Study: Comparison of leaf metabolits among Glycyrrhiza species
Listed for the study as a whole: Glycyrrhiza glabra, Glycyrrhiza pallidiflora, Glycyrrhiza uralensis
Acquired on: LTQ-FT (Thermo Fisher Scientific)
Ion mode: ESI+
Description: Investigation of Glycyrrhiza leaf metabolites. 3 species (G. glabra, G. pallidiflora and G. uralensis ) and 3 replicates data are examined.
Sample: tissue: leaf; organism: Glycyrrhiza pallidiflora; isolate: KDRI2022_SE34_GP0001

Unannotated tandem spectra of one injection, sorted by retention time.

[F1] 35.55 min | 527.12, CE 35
<peaks>
243.17	10
245.18	7
263.22	5
279.19	19
287.05	92
289.05	100
347.30	4
348.33	9
441.29	9
483.28	100
509.21	13
</peaks>

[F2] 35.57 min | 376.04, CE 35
<peaks>
307.95	100
</peaks>

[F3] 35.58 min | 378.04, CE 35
<peaks>
309.99	100
</peaks>

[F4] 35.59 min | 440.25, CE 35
<peaks>
162.99	6
203.13	6
207.15	6
241.00	10
243.14	54
258.93	36
260.38	6
273.21	7
277.04	9
278.25	6
290.54	22
294.89	100
369.26	17
370.22	68
396.67	6
397.33	31
422.10	25
422.91	37
</peaks>

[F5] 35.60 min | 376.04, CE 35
<peaks>
307.94	100
</peaks>

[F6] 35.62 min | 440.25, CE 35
<peaks>
145.02	4
162.84	6
203.05	7
241.15	8
243.07	37
258.80	40
260.16	11
277.23	10
278.19	13
290.13	5
290.90	12
294.89	77
355.24	5
369.28	30
370.23	100
396.20	8
397.31	44
422.52	43
</peaks>

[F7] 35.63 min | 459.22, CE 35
<peaks>
135.19	13
175.21	16
193.23	19
211.23	100
297.17	6
397.29	15
415.31	12
423.20	27
440.98	30
</peaks>

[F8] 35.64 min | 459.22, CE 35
<peaks>
135.22	12
175.23	14
193.22	18
211.12	100
279.33	5
297.19	8
397.19	14
415.24	12
423.21	24
441.06	41
</peaks>

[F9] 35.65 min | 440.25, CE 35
<peaks>
203.21	4
259.13	4
260.21	10
277.18	6
278.19	14
369.28	25
370.27	100
396.22	12
397.29	55
422.29	8
</peaks>

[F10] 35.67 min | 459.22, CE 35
<peaks>
135.22	11
175.27	20
193.15	10
201.07	5
211.15	100
279.24	12
297.17	20
327.39	5
339.08	8
357.10	6
397.16	18
398.93	11
415.17	46
423.21	42
440.44	9
441.15	48
</peaks>

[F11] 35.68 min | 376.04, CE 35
<peaks>
307.97	100
</peaks>

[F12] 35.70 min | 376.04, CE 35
<peaks>
307.99	100
</peaks>

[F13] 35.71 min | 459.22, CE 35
<peaks>
135.19	6
175.24	7
193.18	9
201.05	9
211.14	45
279.27	8
297.09	10
339.08	23
357.04	6
373.38	6
397.20	12
398.93	21
415.20	100
423.02	14
441.12	65
</peaks>

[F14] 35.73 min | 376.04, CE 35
<peaks>
307.96	100
</peaks>

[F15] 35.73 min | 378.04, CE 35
<peaks>
310.00	100
</peaks>

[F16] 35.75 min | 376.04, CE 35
<peaks>
307.97	100
</peaks>

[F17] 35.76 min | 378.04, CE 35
<peaks>
309.98	100
</peaks>

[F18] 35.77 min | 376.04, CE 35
<peaks>
307.96	100
</peaks>

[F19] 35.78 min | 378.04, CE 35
<peaks>
309.97	100
</peaks>

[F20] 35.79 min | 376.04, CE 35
<peaks>
307.99	100
</peaks>

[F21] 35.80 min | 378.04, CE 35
<peaks>
309.95	100
</peaks>

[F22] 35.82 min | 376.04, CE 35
<peaks>
307.98	100
</peaks>

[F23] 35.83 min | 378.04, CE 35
<peaks>
309.98	100
</peaks>

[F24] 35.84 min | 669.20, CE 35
<peaks>
445.01	18
489.20	5
491.40	6
507.28	5
513.16	6
531.04	10
548.99	12
555.19	6
567.12	4
597.22	12
615.16	24
625.31	14
633.10	100
651.03	79
</peaks>

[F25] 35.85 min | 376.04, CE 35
<peaks>
307.99	100
</peaks>

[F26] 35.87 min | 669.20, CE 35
<peaks>
445.15	16
463.02	6
513.11	5
531.08	9
549.03	10
555.07	6
597.04	9
615.18	18
625.39	15
633.14	100
650.98	90
</peaks>

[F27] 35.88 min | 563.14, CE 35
<peaks>
315.12	100
</peaks>

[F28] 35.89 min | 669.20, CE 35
<peaks>
403.35	6
445.05	7
449.36	7
483.23	6
489.37	8
491.31	16
493.19	5
507.32	16
515.34	6
530.98	13
607.21	14
615.04	10
621.51	6
625.27	49
633.03	76
637.13	6
641.24	8
651.18	100
</peaks>

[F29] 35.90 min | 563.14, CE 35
<peaks>
315.14	100
</peaks>

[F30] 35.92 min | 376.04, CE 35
<peaks>
307.99	100
</peaks>

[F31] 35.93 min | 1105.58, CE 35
<peaks>
649.42	11
650.37	16
666.35	19
667.26	16
857.44	10
896.70	13
929.47	17
943.35	18
948.73	16
994.64	9
1046.51	20
1061.45	100
1075.48	17
1077.60	23
1086.84	24
1087.55	40
1089.13	11
1089.74	12
</peaks>

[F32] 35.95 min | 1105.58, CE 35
<peaks>
666.37	17
667.36	24
894.75	12
899.36	11
929.34	13
943.04	10
943.66	15
994.64	12
1043.37	15
1046.58	10
1060.85	11
1061.55	100
1073.35	15
1077.66	21
1084.51	10
1086.83	32
1087.52	41
1089.50	41
</peaks>

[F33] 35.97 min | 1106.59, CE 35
<peaks>
667.31	20
747.53	13
858.29	16
863.61	29
864.49	15
907.48	13
930.58	16
943.35	13
949.58	27
995.43	21
1062.33	100
1070.35	13
1076.50	16
1077.70	46
1078.87	15
1088.41	41
1089.56	27
1090.39	20
</peaks>

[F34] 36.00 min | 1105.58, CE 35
<peaks>
666.27	20
667.42	23
668.31	19
857.39	21
925.49	19
929.26	10
948.61	15
959.46	10
994.62	9
996.33	22
1043.31	9
1061.50	75
1077.66	20
1082.15	16
1086.77	19
1087.52	25
1089.00	100
1089.84	17
</peaks>

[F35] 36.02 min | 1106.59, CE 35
<peaks>
659.88	14
667.37	24
697.24	13
863.44	22
864.55	16
929.74	13
944.35	18
976.89	18
994.77	25
1044.44	14
1061.79	34
1062.55	100
1064.09	28
1077.71	58
1078.74	43
1087.64	22
1088.42	45
1089.95	58
</peaks>

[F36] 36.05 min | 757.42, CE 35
<peaks>
447.33	6
491.32	63
493.28	5
509.16	14
577.37	9
593.48	7
595.32	10
611.35	4
669.33	10
671.37	11
695.30	10
713.41	100
739.39	48
</peaks>

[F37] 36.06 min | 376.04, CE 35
<peaks>
307.96	100
</peaks>

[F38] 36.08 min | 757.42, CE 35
<peaks>
447.25	4
491.37	33
493.31	6
509.30	28
577.30	8
593.31	5
595.17	10
669.39	11
671.32	9
695.42	11
713.35	100
739.32	39
</peaks>

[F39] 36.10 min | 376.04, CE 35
<peaks>
307.95	100
</peaks>

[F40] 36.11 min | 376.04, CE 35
<peaks>
308.00	100
</peaks>

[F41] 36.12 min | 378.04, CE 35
<peaks>
309.96	100
</peaks>

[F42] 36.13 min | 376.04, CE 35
<peaks>
307.97	100
</peaks>

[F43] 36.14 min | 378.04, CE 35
<peaks>
309.97	100
</peaks>

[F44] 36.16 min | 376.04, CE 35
<peaks>
307.98	100
</peaks>

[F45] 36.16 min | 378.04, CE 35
<peaks>
309.99	100
</peaks>

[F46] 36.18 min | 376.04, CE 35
<peaks>
307.97	100
</peaks>

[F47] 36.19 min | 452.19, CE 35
<peaks>
273.07	100
399.26	6
416.91	4
434.96	11
</peaks>

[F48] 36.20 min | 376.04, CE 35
<peaks>
307.95	100
</peaks>

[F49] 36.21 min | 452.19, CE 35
<peaks>
273.04	100
399.11	7
416.97	4
434.84	16
</peaks>

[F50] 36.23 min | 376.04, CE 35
<peaks>
307.96	100
</peaks>

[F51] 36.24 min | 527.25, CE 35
<peaks>
465.27	9
483.28	44
509.25	100
</peaks>

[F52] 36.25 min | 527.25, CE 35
<peaks>
465.26	9
483.31	45
509.25	100
</peaks>

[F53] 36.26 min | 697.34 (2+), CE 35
<peaks>
357.50	6
449.21	45
517.46	12
535.13	33
556.25	7
592.86	6
611.33	8
635.39	12
637.13	7
643.17	9
653.38	74
661.46	12
665.44	15
666.19	7
667.26	7
678.68	7
679.30	100
680.46	8
</peaks>

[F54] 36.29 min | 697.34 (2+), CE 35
<peaks>
285.19	8
291.11	6
449.29	23
469.29	8
517.39	10
535.35	23
541.12	10
547.31	7
572.40	7
585.44	11
611.62	8
616.51	8
635.29	8
653.26	70
655.53	7
665.22	20
678.52	16
679.24	100
</peaks>

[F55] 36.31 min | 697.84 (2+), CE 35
<peaks>
431.43	7
449.17	13
517.30	14
534.60	6
535.47	12
536.35	12
603.52	6
611.27	8
636.45	6
650.97	5
653.30	57
654.35	20
656.28	6
665.25	9
666.43	6
679.24	100
680.32	43
681.45	20
</peaks>

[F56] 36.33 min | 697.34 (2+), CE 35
<peaks>
315.28	6
448.73	7
449.36	19
469.38	16
517.38	8
535.28	29
542.23	8
567.31	8
585.43	10
611.31	6
635.38	11
652.71	7
653.48	58
661.17	21
665.08	25
678.62	15
679.35	100
680.41	9
</peaks>

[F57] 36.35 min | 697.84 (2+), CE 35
<peaks>
431.12	15
449.18	14
517.24	17
521.35	10
522.48	12
535.19	24
536.35	23
583.42	9
585.33	20
635.23	16
653.27	85
654.39	33
661.20	10
665.10	31
675.39	10
679.30	100
680.33	60
681.37	24
</peaks>

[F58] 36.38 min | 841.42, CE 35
<peaks>
449.34	8
467.24	12
484.33	8
502.30	6
531.31	6
557.40	12
575.29	61
593.21	11
601.32	9
615.28	8
625.29	6
642.23	9
679.36	13
753.53	14
755.32	10
779.24	22
797.39	54
823.27	100
</peaks>

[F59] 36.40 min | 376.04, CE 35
<peaks>
307.98	100
</peaks>

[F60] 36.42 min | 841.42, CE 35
<peaks>
449.36	40
466.58	11
467.24	36
483.20	13
484.24	27
485.33	11
575.31	70
593.37	15
625.26	23
642.22	22
643.17	16
678.34	12
679.20	17
753.30	14
779.34	24
796.77	18
797.51	59
823.24	100
</peaks>

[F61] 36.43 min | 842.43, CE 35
<peaks>
449.23	40
450.37	24
467.33	50
468.37	41
486.21	27
557.27	48
575.31	40
576.31	53
625.01	25
626.30	26
643.92	26
679.39	17
779.35	18
780.46	24
797.52	51
798.40	40
823.33	28
824.36	100
</peaks>

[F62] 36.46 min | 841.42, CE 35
<peaks>
449.38	62
467.29	75
484.75	20
485.47	13
531.38	18
575.39	100
593.41	15
615.34	14
625.31	28
643.25	22
661.22	17
679.38	17
753.30	23
779.33	39
796.81	19
797.46	84
822.84	40
823.47	93
</peaks>

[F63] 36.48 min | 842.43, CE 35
<peaks>
450.38	23
467.17	13
468.22	30
557.21	31
575.46	46
576.47	38
625.32	21
626.38	16
643.64	14
679.28	16
680.29	42
780.23	18
797.37	25
798.37	100
810.07	17
822.99	21
823.65	28
824.37	79
</peaks>

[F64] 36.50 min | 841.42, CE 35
<peaks>
409.37	12
437.26	17
449.33	54
466.57	11
467.32	89
484.59	21
485.24	19
557.19	12
575.42	73
625.24	47
643.05	33
679.38	27
753.45	18
779.42	30
796.64	19
797.46	81
822.52	30
823.34	100
</peaks>

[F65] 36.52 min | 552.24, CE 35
<peaks>
285.95	16
297.15	29
302.96	25
304.04	24
324.14	12
337.20	17
355.31	100
373.05	99
407.26	14
459.75	15
465.47	23
491.33	14
509.25	25
520.33	21
524.25	12
525.26	14
533.90	49
535.01	17
</peaks>

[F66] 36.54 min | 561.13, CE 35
<peaks>
313.12	100
</peaks>

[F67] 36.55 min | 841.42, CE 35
<peaks>
449.35	19
467.19	28
485.20	12
531.37	8
557.37	11
575.42	48
593.24	10
601.30	13
660.76	8
679.33	20
753.45	25
755.19	9
779.29	30
781.42	8
796.42	8
797.36	68
809.25	17
823.25	100
</peaks>

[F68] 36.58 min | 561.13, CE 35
<peaks>
313.10	100
</peaks>

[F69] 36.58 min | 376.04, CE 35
<peaks>
308.00	100
</peaks>

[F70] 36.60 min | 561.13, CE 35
<peaks>
313.12	100
</peaks>

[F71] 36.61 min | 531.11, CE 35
<peaks>
283.08	100
</peaks>

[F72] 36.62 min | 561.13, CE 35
<peaks>
313.11	100
</peaks>

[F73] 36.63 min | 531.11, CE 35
<peaks>
283.09	100
</peaks>

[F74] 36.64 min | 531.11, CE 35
<peaks>
283.10	100
</peaks>
